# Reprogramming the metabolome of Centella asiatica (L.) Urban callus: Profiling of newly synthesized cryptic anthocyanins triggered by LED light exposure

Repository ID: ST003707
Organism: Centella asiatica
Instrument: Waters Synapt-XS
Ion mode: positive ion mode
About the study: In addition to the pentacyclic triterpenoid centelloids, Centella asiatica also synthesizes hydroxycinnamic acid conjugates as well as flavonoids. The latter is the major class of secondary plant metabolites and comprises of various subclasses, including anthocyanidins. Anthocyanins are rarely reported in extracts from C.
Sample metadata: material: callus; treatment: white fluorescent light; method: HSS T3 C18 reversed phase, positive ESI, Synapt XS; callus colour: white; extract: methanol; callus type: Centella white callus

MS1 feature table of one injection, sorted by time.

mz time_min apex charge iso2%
615.085 1.34 1.9e2 - -
429.018 1.34 3.1e2 - -
192.123 1.34 2.0e2 - -
286.120 1.35 3.0e2 - -
216.037 1.35 2.3e2 - -
325.146 1.37 3.8e2 - -
287.076 1.37 4.7e2 - -
373.208 1.37 1.9e2 - -
287.080 1.38 4.2e2 - -
189.142 1.38 2.2e2 - -
533.210 1.38 2.1e2 - -
588.115 1.39 2.0e2 - -
361.186 1.39 5.0e2 - -
557.169 1.39 2.2e2 - -
305.055 1.39 4.9e2 - -
263.111 1.39 3.8e2 - -
231.069 1.40 3.8e2 - -
289.079 1.40 2.8e2 - -
441.151 1.40 2.2e2 - -
217.098 1.42 3.6e2 - -
429.015 1.42 3.0e2 - -
527.210 1.42 2.9e2 - -
188.114 1.42 2.3e2 - -
231.120 1.42 4.8e2 - -
232.015 1.42 3.5e2 - -
492.221 1.42 2.8e2 - -
216.107 1.42 2.7e2 - -
157.028 1.42 4.4e2 - -
212.025 1.42 2.8e2 - -
147.042 1.42 2.5e2 - -
192.103 1.43 4.5e2 - -
424.139 1.43 2.0e2 - -
407.075 1.43 6.0e2 - -
216.039 1.43 2.9e2 - -
250.060 1.43 2.5e2 - -
492.212 1.43 2.2e2 - -
280.163 1.43 3.1e2 - -
307.112 1.44 5.3e2 2 -
383.109 1.44 4.7e2 - -
307.107 1.45 5.4e2 2 -
245.098 1.46 3.8e2 - -
325.141 1.46 2.6e2 - -
362.127 1.47 1.9e2 - -
174.099 1.48 1.9e2 - -
348.095 1.49 2.0e2 - -
588.127 1.50 2.4e2 1 -
460.247 1.50 2.3e2 - -
490.212 1.50 2.1e2 - -
176.128 1.50 2.4e2 - -
212.028 1.50 2.4e2 - -
307.106 1.50 2.2e2 - -
232.018 1.50 2.0e2 - -
280.119 1.50 2.2e2 - -
174.103 1.51 2.4e2 - -
382.116 1.52 3.2e2 - -
206.085 1.52 3.4e2 - -
348.102 1.53 3.3e2 - -
287.075 1.53 3.3e2 - -
438.018 1.54 6.0e2 - -
361.185 1.54 4.2e2 - -
212.026 1.54 3.0e2 - -
325.139 1.54 2.1e2 - -
349.164 1.56 2.1e2 - -
233.010 1.56 2.6e2 - -
174.106 1.57 2.1e2 - -
280.117 1.57 2.0e2 - -
383.096 1.57 3.2e2 - -
231.117 1.57 2.8e2 - -
310.145 1.58 2.1e2 - -
429.018 1.58 3.1e2 - -
439.019 1.58 2.6e2 - -
147.042 1.58 2.5e2 - -
361.198 1.58 2.2e2 - -
211.083 1.58 5.2e2 1 -
157.028 1.59 4.4e2 - -
366.140 1.59 3.1e2 - -
250.063 1.59 2.6e2 - -
232.013 1.59 2.1e2 - -
407.071 1.59 5.0e2 1 -
147.089 1.59 2.4e2 - -
175.038 1.60 3.7e2 - -
361.182 1.60 2.9e2 - -
383.102 1.60 2.8e2 - -
139.014 1.60 1.9e2 - -
407.078 1.61 5.4e2 - -
310.131 1.61 3.5e2 - -
310.114 1.61 4.3e2 - -
439.023 1.61 2.6e2 - -
348.098 1.61 2.5e2 - -
220.102 1.62 3.4e2 - -
307.143 1.62 2.4e2 - -
250.058 1.62 3.0e2 - -
216.106 1.62 1.9e2 - -
349.170 1.63 5.5e2 - -
192.103 1.64 4.1e2 - -
349.166 1.65 6.0e2 - -
280.121 1.65 2.8e2 - -
307.141 1.66 2.5e2 - -
222.082 1.66 3.6e2 - -
438.008 1.66 3.1e2 - -
250.060 1.66 3.0e2 - -
287.075 1.66 2.3e2 - -
361.189 1.68 3.4e2 - -
171.164 1.71 2.2e2 - -
361.180 1.71 3.5e2 - -
349.168 1.71 2.1e2 - -
259.114 1.72 2.5e2 - -
438.007 1.72 2.2e2 1 -
366.139 1.72 1.9e2 - -
446.190 1.73 2.2e2 - -
454.194 1.74 2.0e2 - -
280.125 1.74 2.2e2 - -
332.164 1.74 2.3e2 - -
252.131 1.77 2.1e2 - -
275.156 1.77 3.0e2 - -
175.132 1.77 5.2e2 - -
288.133 1.77 4.7e2 - -
275.161 1.77 3.6e2 - -
361.186 1.77 2.1e2 - -
158.975 1.78 2.1e2 - -
446.188 1.79 2.3e2 - -
332.165 1.79 2.2e2 - -
224.148 1.80 2.7e2 - -
366.135 1.80 2.7e2 - -
406.182 1.80 1.9e2 - -
216.106 1.80 2.6e2 - -
244.149 1.81 1.9e2 - -
454.187 1.82 2.6e2 - -
361.191 1.82 2.0e2 - -
438.011 1.82 1.9e2 - -
288.134 1.83 4.1e2 - -
454.194 1.83 2.0e2 - -
366.131 1.83 2.7e2 - -
148.056 1.84 2.1e2 - -
234.137 1.84 3.6e2 - -
220.103 1.85 2.8e2 - -
454.187 1.85 2.6e2 - -
366.129 1.85 3.6e2 - -
172.076 1.87 1.9e2 - -
216.116 1.87 4.6e2 - -
332.163 1.88 2.1e2 - -
454.193 1.89 2.3e2 - -
454.187 1.90 2.6e2 - -
231.013 1.90 2.1e2 - -
229.172 1.90 1.9e2 - -
252.128 1.90 1.9e2 - -
210.079 1.90 6.1e2 - -
216.118 1.90 4.5e2 - -
190.088 1.91 4.8e2 - -
371.171 1.91 3.4e2 - -
171.165 1.92 2.3e2 - -
184.103 1.92 2.1e2 - -
219.152 1.93 2.3e2 - -
525.248 1.94 4.4e2 - -
280.120 1.95 3.3e2 - -
224.149 1.95 3.1e2 - -
356.169 1.95 2.1e2 - -
174.092 1.95 4.8e2 - -
220.103 1.96 1.9e2 - -
252.129 1.98 1.9e2 - -
308.114 1.99 3.1e2 - -
280.126 2.00 2.0e2 - -
224.150 2.01 2.5e2 - -
191.118 2.01 2.4e2 - -
454.193 2.01 2.1e2 - -
245.137 2.02 2.6e2 - -
234.136 2.02 2.5e2 - -
280.121 2.02 2.2e2 - -
171.162 2.02 1.9e2 - -
215.035 2.04 2.5e2 - -
171.166 2.04 2.2e2 - -
220.100 2.05 3.4e2 - -
163.077 2.08 3.0e2 - -
280.124 2.08 2.1e2 - -
234.142 2.09 2.8e2 - -
245.134 2.09 2.1e2 - -
308.120 2.09 2.0e2 - -
332.164 2.11 4.7e2 - -
248.055 2.11 2.4e2 - -
280.119 2.11 2.2e2 - -
171.162 2.13 2.1e2 - -
360.176 2.13 3.3e2 - -
174.092 2.15 3.1e2 - -
478.230 2.15 2.1e2 1 -
332.589 2.15 3.4e2 - -
664.174 2.15 2.0e2 - -
525.244 2.16 2.6e2 - -
166.076 2.16 2.1e2 - -
158.975 2.17 3.2e2 - -
332.593 2.17 2.1e2 - -
478.239 2.17 4.2e2 - -
280.123 2.17 1.9e2 - -
190.087 2.18 2.4e2 - -
224.150 2.18 2.3e2 - -
280.129 2.18 2.1e2 - -
369.162 2.19 3.0e2 - -
371.176 2.19 1.9e2 - -
163.073 2.19 2.2e2 - -
190.090 2.19 2.2e2 - -
224.145 2.20 2.7e2 - -
